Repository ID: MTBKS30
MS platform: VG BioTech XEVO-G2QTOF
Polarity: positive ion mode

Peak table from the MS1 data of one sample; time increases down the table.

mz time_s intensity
736.640 172 3.0e2
382.060 172 2.1e2
1116.214 172 1.7e2
749.165 172 1.7e2
1088.221 172 1.3e2
163.075 174 4.5e2
177.056 174 4.0e2
736.149 174 3.9e2
721.158 174 2.1e2
762.122 174 2.0e2
723.155 174 1.8e2
110.019 175 4.4e2
487.128 175 3.8e2
660.183 175 2.4e2
722.169 175 2.1e2
723.181 175 2.1e2
487.118 176 4.1e2
721.172 176 1.9e2
323.052 176 1.5e2
689.178 176 1.4e2
339.045 176 1.3e2
401.574 176 1.8e2
154.991 176 1.4e2
169.976 177 2.4e2
517.151 177 2.1e2
141.963 177 1.4e2
325.066 177 1.3e2
708.195 178 4.2e2
774.224 178 2.5e2
139.037 178 2.3e2
396.134 178 2.2e2
693.216 178 1.8e2
113.961 178 1.7e2
111.045 178 1.7e2
577.161 179 4.1e2
327.108 179 3.9e2
179.035 179 3.6e2
309.100 179 2.5e2
747.137 179 1.7e2
213.110 179 1.3e2
387.150 179 3.8e2
154.987 179 1.7e2
475.126 179 1.4e2
369.076 179 1.3e2
341.136 180 3.5e2
594.271 180 1.8e2
711.219 180 1.2e2
157.999 181 2.4e2
171.993 181 2.4e2
295.116 181 1.6e2
182.984 182 3.0e2
171.101 182 1.5e2
693.208 182 1.4e2
193.089 182 1.3e2
692.185 182 1.3e2
365.137 183 2.7e2
639.316 183 2.5e2
455.026 183 2.4e2
601.085 184 3.9e2
270.005 184 2.8e2
399.150 184 1.2e2
135.043 185 3.7e2
1063.286 185 2.3e2
707.156 186 3.9e2
515.138 186 3.2e2
499.130 186 2.8e2
338.096 186 2.7e2
747.166 186 1.6e2
1115.195 187 2.5e2
377.084 187 2.1e2
544.130 187 1.9e2
762.091 187 1.3e2
761.105 187 1.2e2
578.251 188 3.9e2
382.066 188 2.8e2
579.269 190 3.0e2
693.191 190 2.4e2
498.002 190 1.8e2
110.520 190 1.5e2
157.054 190 1.3e2
578.270 191 2.7e2
288.017 191 1.8e2
171.994 191 1.6e2
102.012 191 1.4e2
510.269 191 1.3e2
325.088 191 1.6e2
397.068 191 1.3e2
343.077 192 3.3e2
536.150 192 2.5e2
186.959 193 2.0e2
343.082 193 1.9e2
762.105 193 1.8e2
229.152 193 1.6e2
440.149 193 3.6e2
693.206 193 2.5e2
89.506 193 1.4e2
426.176 193 1.2e2
594.244 194 3.0e2
641.165 194 2.6e2
710.208 194 2.6e2
440.141 194 2.0e2
113.963 194 1.8e2
387.197 194 2.7e2
169.975 194 2.2e2
240.162 194 2.1e2
165.090 194 1.3e2
110.019 194 4.3e2
130.006 194 2.3e2
694.276 194 2.1e2
484.199 194 1.4e2
171.992 194 1.2e2
186.954 195 2.9e2
111.020 195 2.6e2
707.176 195 3.6e2
484.210 195 1.5e2
287.105 195 1.4e2
129.090 195 1.2e2
97.025 196 2.0e2
695.275 196 1.2e2
141.955 197 2.4e2
85.027 197 2.0e2
127.072 197 1.9e2
169.979 197 1.6e2
163.060 197 1.6e2
147.116 197 1.6e2
202.947 197 1.3e2
515.118 198 2.0e2
182.080 198 1.6e2
153.090 199 2.0e2
167.101 199 1.6e2
131.048 200 4.2e2
163.075 200 3.5e2
517.121 200 1.8e2
399.627 201 4.6e2
746.178 201 4.5e2
208.067 201 3.7e2
469.139 201 3.4e2
425.074 201 2.3e2
656.703 201 1.7e2
339.108 201 1.6e2
174.966 201 1.6e2
186.052 201 1.6e2
160.096 201 1.2e2
402.171 201 4.3e2
470.156 201 2.2e2
111.016 201 1.9e2
409.136 201 1.8e2
130.010 201 1.7e2
154.991 201 1.6e2
357.120 202 2.1e2
747.164 202 1.7e2
697.150 202 1.5e2
705.168 203 1.7e2
127.079 203 1.4e2
209.114 203 1.2e2
408.018 204 4.1e2
747.184 204 2.3e2
307.092 204 1.9e2
764.129 204 1.9e2
111.044 205 3.0e2
450.040 205 2.0e2
173.133 205 1.9e2
730.175 207 4.0e2
707.172 207 3.0e2
235.099 207 2.5e2
528.286 207 2.0e2
323.123 208 3.8e2
515.121 208 2.0e2
119.085 208 1.9e2
425.146 209 4.5e2
113.058 209 2.8e2
95.085 209 2.5e2
123.080 209 2.2e2
535.157 209 1.7e2
165.089 209 1.3e2
436.105 210 3.9e2
127.039 210 2.4e2
432.266 210 2.0e2
484.193 210 1.2e2
373.123 210 2.1e2
195.059 210 1.7e2
709.187 211 3.0e2
148.060 211 2.2e2
325.068 211 1.2e2
165.054 212 3.7e2
227.129 213 1.7e2
181.049 215 2.4e2
207.066 215 2.3e2
137.060 215 2.2e2
202.950 215 2.1e2
154.994 215 1.4e2
102.013 215 1.3e2
112.016 215 1.2e2
186.957 215 2.9e2
175.145 215 2.8e2
158.008 215 2.1e2
182.988 215 2.2e2
241.167 216 1.6e2
137.066 216 1.4e2
158.001 216 4.6e2
112.019 216 2.5e2
709.216 216 1.6e2
169.085 216 1.5e2
143.042 216 1.2e2
325.147 216 2.8e2
503.188 216 2.3e2
169.974 216 2.2e2
322.152 216 2.1e2
128.947 216 1.7e2
725.241 216 1.4e2
707.173 216 1.4e2
357.129 216 1.4e2
343.114 216 1.3e2
110.020 217 3.8e2
666.256 217 2.3e2
606.274 217 1.5e2
803.205 217 1.3e2
409.119 217 1.9e2
199.989 217 1.8e2
154.990 217 1.8e2
165.131 217 1.5e2
323.122 217 1.4e2
725.260 217 1.4e2
265.107 217 1.4e2
624.279 217 1.3e2
127.074 218 1.7e2
611.194 218 1.6e2
207.059 218 1.4e2
401.169 218 2.0e2
191.147 218 1.8e2
202.952 218 1.5e2
89.508 218 1.5e2
484.208 218 1.3e2
130.966 218 4.1e2
339.106 219 1.5e2
479.190 219 1.5e2
322.146 219 1.4e2
535.191 219 1.3e2
494.089 219 1.4e2
494.586 220 4.0e2
534.197 220 2.5e2
444.596 220 1.7e2
485.602 220 1.5e2
197.119 220 1.2e2
834.278 220 1.5e2
183.109 220 1.5e2
935.281 221 3.1e2
130.011 221 1.3e2
156.964 221 1.3e2
210.149 221 4.6e2
465.108 221 4.0e2
130.963 221 1.5e2
936.232 223 2.4e2
308.096 223 1.3e2
178.062 224 4.7e2
242.179 224 4.7e2
816.274 224 3.2e2
549.172 224 2.5e2
534.612 224 2.1e2
624.287 224 4.0e2
182.985 224 1.9e2
444.100 224 1.6e2
167.110 224 1.5e2
631.204 225 2.1e2
535.608 225 1.8e2
111.042 225 1.4e2
443.224 225 2.9e2
705.227 225 2.3e2
137.097 226 2.1e2
143.041 226 1.9e2
141.960 227 1.9e2
130.008 227 1.6e2
875.209 227 1.6e2
191.146 227 1.6e2
233.112 227 1.3e2
449.101 228 1.4e2
169.975 231 2.6e2
325.070 232 2.8e2
425.165 232 2.8e2
517.123 232 2.4e2
889.246 232 2.1e2
533.194 232 3.3e2
182.984 232 3.2e2
607.148 232 2.3e2
283.055 232 1.9e2
163.110 232 1.3e2
226.147 233 2.4e2
651.236 233 2.4e2
572.265 233 2.0e2
651.225 233 3.6e2
365.133 233 2.4e2
933.256 233 2.2e2
159.964 233 1.5e2
407.077 233 4.0e2
443.214 233 3.4e2
113.964 233 1.6e2
202.955 233 1.5e2
189.129 234 2.7e2
581.213 234 2.6e2
414.169 234 2.2e2
460.178 234 2.2e2
169.976 235 2.8e2
407.063 235 2.7e2
449.115 235 2.3e2
456.178 235 2.1e2
633.220 235 1.8e2
456.190 235 2.3e2
465.113 236 4.0e2
606.276 236 3.7e2
483.199 236 2.7e2
766.306 236 1.5e2
768.314 237 3.8e2
629.161 237 2.0e2
130.008 237 1.6e2
149.930 237 1.5e2
208.142 237 1.4e2
629.192 237 1.3e2
314.147 237 1.8e2
199.986 237 2.0e2
347.169 237 1.8e2
650.222 237 1.7e2
102.014 237 1.3e2
343.210 237 1.2e2
342.213 238 3.8e2
133.102 238 3.2e2
112.017 238 2.9e2
128.951 238 2.7e2
371.210 238 2.5e2
933.239 238 2.0e2
223.133 238 1.6e2
711.292 238 1.6e2
137.096 238 1.5e2
391.156 238 1.2e2
769.331 238 1.2e2
289.162 240 3.7e2
141.959 240 2.0e2
181.123 240 1.8e2
167.107 240 1.6e2
130.007 240 2.9e2
650.235 240 2.9e2
289.167 240 2.7e2
211.135 240 2.4e2
164.043 240 2.0e2
235.129 240 1.9e2
210.157 240 1.8e2
651.227 240 1.6e2
183.100 240 1.3e2
209.149 240 3.6e2
311.126 240 2.4e2
206.076 240 1.6e2
632.222 240 1.6e2
711.273 240 1.3e2
650.202 240 1.3e2
341.144 240 1.2e2
503.192 240 4.4e2
533.130 240 1.7e2
371.202 240 1.5e2
157.086 240 1.3e2
632.212 241 3.1e2
206.083 241 2.9e2
141.954 241 1.4e2
489.158 241 1.3e2
252.085 241 2.1e2
169.972 241 1.6e2
220.102 241 1.4e2
486.232 241 1.2e2
599.211 241 1.2e2
253.142 241 2.5e2
159.962 241 1.3e2
535.140 241 2.5e2
652.252 241 2.4e2
143.039 241 2.0e2
154.993 241 1.6e2
857.343 241 1.6e2
199.128 241 1.5e2
433.118 242 2.8e2
197.118 242 1.8e2
855.323 242 1.5e2
535.152 242 2.5e2
171.995 242 2.1e2
836.298 242 1.4e2
734.135 242 2.9e2
202.952 242 1.7e2
181.122 242 1.6e2
917.146 243 2.6e2
227.164 243 2.5e2
916.903 243 2.3e2
199.986 243 1.8e2
167.105 243 1.4e2
224.169 243 2.2e2
102.033 243 1.2e2
663.291 243 4.4e2
141.959 243 1.7e2
777.251 243 1.6e2
572.270 243 1.5e2
664.305 243 1.4e2
227.189 243 2.4e2
611.775 243 2.3e2
648.221 243 2.3e2
102.013 243 1.3e2
